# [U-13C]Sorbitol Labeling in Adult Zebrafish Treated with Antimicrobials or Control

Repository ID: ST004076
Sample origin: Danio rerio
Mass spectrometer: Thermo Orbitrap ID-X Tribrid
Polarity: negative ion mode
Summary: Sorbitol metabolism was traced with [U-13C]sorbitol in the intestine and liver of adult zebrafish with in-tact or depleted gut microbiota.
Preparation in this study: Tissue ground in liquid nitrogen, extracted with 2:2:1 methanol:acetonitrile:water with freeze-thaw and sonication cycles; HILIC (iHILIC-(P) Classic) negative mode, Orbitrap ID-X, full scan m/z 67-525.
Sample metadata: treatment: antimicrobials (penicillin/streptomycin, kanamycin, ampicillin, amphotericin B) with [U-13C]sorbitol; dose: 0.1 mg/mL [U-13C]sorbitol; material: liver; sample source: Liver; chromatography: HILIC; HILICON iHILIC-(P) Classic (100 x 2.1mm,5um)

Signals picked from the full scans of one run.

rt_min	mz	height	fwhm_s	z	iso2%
13.41	173.009	7.0e3	12	-	-
13.41	202.079	6.0e3	13	-	-
13.41	128.036	3.1e3	5	-	-
13.41	110.025	2.7e3	15	-	-
13.41	74.025	2.6e3	4	-	-
13.42	120.038	2.0e4	4	-	-
13.42	256.966	8.4e3	6	-	-
13.42	354.924	4.0e3	7	-	-
13.42	102.056	3.1e3	6	-	-
13.42	101.061	2.8e3	7	-	-
13.42	348.845	2.8e3	6	-	-
13.43	312.888	2.6e4	9	-	-
13.43	174.949	1.9e4	5	-	-
13.43	184.987	1.1e4	8	-	-
13.43	75.009	7.6e3	10	-	-
13.44	88.988	2.9e4	8	-	-
13.44	142.975	1.5e4	12	-	-
13.44	274.932	9.2e3	8	-	-
13.44	132.946	5.5e3	11	-	-
13.44	131.035	4.2e3	4	-	-
13.44	370.902	4.2e3	6	-	-
13.44	354.943	4.0e3	6	-	-
13.44	426.833	6.1e4	8	-	-
13.44	352.945	1.4e4	10	-	-
13.44	158.970	1.1e4	15	-	-
13.44	466.787	4.1e3	6	-	-
13.44	218.006	4.0e3	11	-	-
13.44	97.977	3.0e3	10	-	-
13.44	115.041	2.7e3	5	-	-
13.45	408.867	3.1e4	8	-	-
13.45	464.789	2.0e4	8	-	-
13.45	184.985	1.9e4	7	-	-
13.45	256.947	1.8e4	15	-	-
13.45	564.841	7.5e3	8	-	-
13.45	390.875	7.1e3	9	-	-
13.45	506.843	6.7e3	6	-	-
13.45	100.004	3.2e3	10	-	-
13.45	138.935	3.2e3	9	-	-
13.45	562.766	2.7e3	6	-	-
13.46	201.025	1.4e4	17	-	-
13.46	526.885	6.6e3	10	-	-
13.46	78.958	3.5e3	11	-	-
13.46	258.945	3.1e3	8	-	-
13.46	135.045	3.0e3	9	-	-
13.47	171.103	4.7e3	5	-	-
13.47	248.889	3.2e3	10	-	-
13.47	254.968	3.9e4	11	1	-
13.47	173.423	1.1e4	4	-	-
13.47	214.916	9.8e3	6	-	-
13.47	308.900	7.6e3	12	-	-
13.47	147.946	6.5e3	2	-	-
13.47	180.030	6.5e3	84	-	-
13.47	82.041	6.3e3	8	-	-
13.47	290.890	5.6e3	7	-	-
13.47	273.937	5.4e3	9	-	-
13.47	128.010	4.3e3	5	-	-
13.47	410.846	3.9e3	4	-	-
13.48	214.910	5.1e4	10	-	-
13.48	352.925	7.5e3	5	-	-
13.48	101.025	6.5e3	8	-	-
13.48	602.797	5.0e3	8	-	-
13.48	87.009	4.8e3	5	-	-
13.48	372.891	3.7e3	11	-	-
13.48	389.881	3.7e3	10	-	-
13.49	212.919	1.2e4	8	-	-
13.49	157.949	8.8e3	13	-	-
13.49	156.942	8.5e3	4	-	-
13.49	157.000	8.5e3	10	-	-
13.49	112.052	6.9e3	6	-	-
13.49	157.074	3.2e3	7	-	-
13.49	95.025	2.6e3	4	-	-
13.50	158.950	8.2e3	12	-	-
13.50	213.916	8.1e3	3	-	-
13.50	128.035	7.0e3	6	-	-
13.50	336.973	5.6e3	4	-	-
13.50	109.041	4.3e3	4	-	-
13.50	83.025	4.2e3	3	-	-
13.50	138.971	3.1e3	5	-	-
13.50	156.951	1.5e4	10	-	-
13.50	428.831	8.9e3	8	-	-
13.50	156.953	7.9e3	5	-	-
13.50	129.056	6.7e3	9	-	-
13.50	125.901	6.3e3	3	-	-
13.50	111.020	4.0e3	12	-	-
13.50	157.035	3.3e3	7	-	-
13.51	156.950	1.8e4	15	-	-
13.51	392.893	1.4e4	10	-	-
13.51	68.996	7.1e3	5	-	-
13.51	125.899	6.1e3	12	-	-
13.51	88.004	5.8e3	5	-	-
13.51	256.236	3.6e3	5	-	-
13.51	134.865	3.0e3	15	-	-
13.52	194.937	7.5e3	5	-	-
13.52	352.926	7.1e3	8	-	-
13.52	348.836	4.9e3	7	-	-
13.52	99.020	4.1e3	4	-	-
13.52	134.866	3.3e3	8	-	-
13.52	76.979	3.2e3	15	-	-
13.53	174.951	6.5e4	2	-	-
13.53	274.933	2.8e3	4	-	-
13.53	310.881	9.1e3	5	-	-
13.53	156.952	8.7e3	4	-	-
13.53	296.914	7.9e3	9	-	-
13.53	294.960	5.9e3	9	-	-
13.53	143.071	3.5e3	15	-	-
13.53	257.948	3.0e3	10	-	-
13.54	156.986	2.5e4	2	-	-
13.54	141.013	2.1e4	2	-	-
13.54	448.815	1.0e4	9	-	-
13.54	351.924	7.4e3	13	-	-
13.54	201.027	7.2e3	7	-	-
13.54	121.031	4.5e3	5	-	-
13.54	121.039	4.3e3	12	-	-
13.54	278.929	4.1e3	6	-	-
13.55	272.924	4.1e4	8	-	-
13.55	141.013	1.8e4	6	-	-
13.55	223.021	1.6e4	1	-	-
13.55	145.051	3.8e3	14	-	-
13.55	98.956	3.7e3	4	-	-
13.56	238.994	2.8e4	12	-	-
13.56	410.859	2.5e4	10	-	-
13.56	156.987	2.2e4	3	-	-
13.56	98.956	9.2e3	8	-	-
13.56	174.916	7.0e3	10	-	-
13.56	351.927	4.9e3	6	-	-
13.56	140.987	4.6e3	2	-	-
13.56	151.043	3.9e3	3	-	-
13.56	332.872	3.1e3	6	-	-
13.56	99.008	2.8e3	9	-	-
13.57	141.014	2.7e4	2	-	-
13.57	173.424	1.1e4	13	-	-
13.57	310.880	8.0e3	8	-	-
13.57	114.937	5.5e3	5	-	-
13.57	174.938	3.8e3	10	-	-
13.57	146.025	3.6e3	8	-	-
13.57	336.971	8.0e3	8	-	-
13.57	79.957	4.8e3	7	-	-
13.57	157.950	3.6e3	5	-	-
13.58	432.841	1.3e4	8	-	-
13.58	216.919	3.8e3	3	-	-
13.58	83.025	3.8e3	4	-	-
13.59	132.869	2.7e3	4	-	-
13.60	178.963	1.1e4	8	-	-
13.60	75.009	5.4e3	8	-	-
13.60	332.862	5.0e3	5	-	-
13.60	316.889	3.8e3	6	-	-
13.60	196.983	3.8e3	6	-	-
13.60	197.942	6.1e3	17	-	-
13.60	132.868	5.1e3	5	-	-
13.60	458.923	4.5e3	5	-	-
13.60	316.900	4.1e3	7	-	-
13.60	262.955	4.0e3	5	-	-
13.60	87.009	3.7e3	3	-	-
13.61	278.986	8.2e3	8	-	-
13.61	196.933	7.4e3	8	-	-
13.61	94.981	6.5e3	6	-	-
13.61	548.867	3.3e3	8	-	-
13.61	283.266	3.0e3	2	-	-
13.62	376.919	1.6e4	10	-	-
13.62	316.898	7.0e3	8	-	-
13.63	175.962	1.3e4	22	-	-
13.63	320.997	1.2e4	10	-	-
13.63	116.973	4.5e3	4	-	-
13.63	514.845	3.8e3	7	-	-
13.63	403.001	3.6e3	7	-	-
13.64	200.945	4.9e3	6	-	-
13.64	292.927	4.1e3	12	-	-
13.64	262.957	2.7e3	2	-	-
13.64	73.030	6.9e3	6	-	-
13.64	142.997	4.9e3	5	-	-
13.64	82.003	3.3e3	15	-	-
13.64	360.990	3.1e3	6	-	-
13.64	114.020	2.7e3	6	-	-
13.65	257.963	5.1e3	8	-	-
13.65	398.901	3.9e3	8	-	-
13.65	127.997	3.3e3	11	-	-
13.65	113.000	3.0e3	2	-	-
13.65	119.031	2.8e3	8	-	-
13.66	142.996	8.9e3	17	-	-
13.66	88.041	3.8e3	6	-	-
13.67	394.885	3.9e4	14	-	-
13.67	498.871	7.0e3	10	-	-
13.67	173.424	6.6e3	4	-	-
13.67	279.945	6.2e3	10	-	-
13.68	263.013	1.6e4	11	-	-
13.68	224.023	1.1e4	10	1	-
13.68	146.966	9.0e3	10	-	-
13.68	387.027	7.4e3	9	-	-
13.68	328.985	3.5e3	8	-	-
13.68	181.010	4.6e4	12	-	-
13.68	360.946	3.4e4	10	-	-
13.68	246.981	7.4e3	11	-	-
13.68	382.927	6.8e3	8	-	-
13.68	299.006	3.0e3	9	-	-
13.68	178.973	2.9e3	10	-	-
13.68	88.005	2.7e3	6	-	-
13.68	200.946	2.6e3	5	-	-
13.69	305.024	5.5e4	8	1	-
13.69	127.001	1.5e4	12	-	-
13.69	198.943	7.2e3	11	-	-
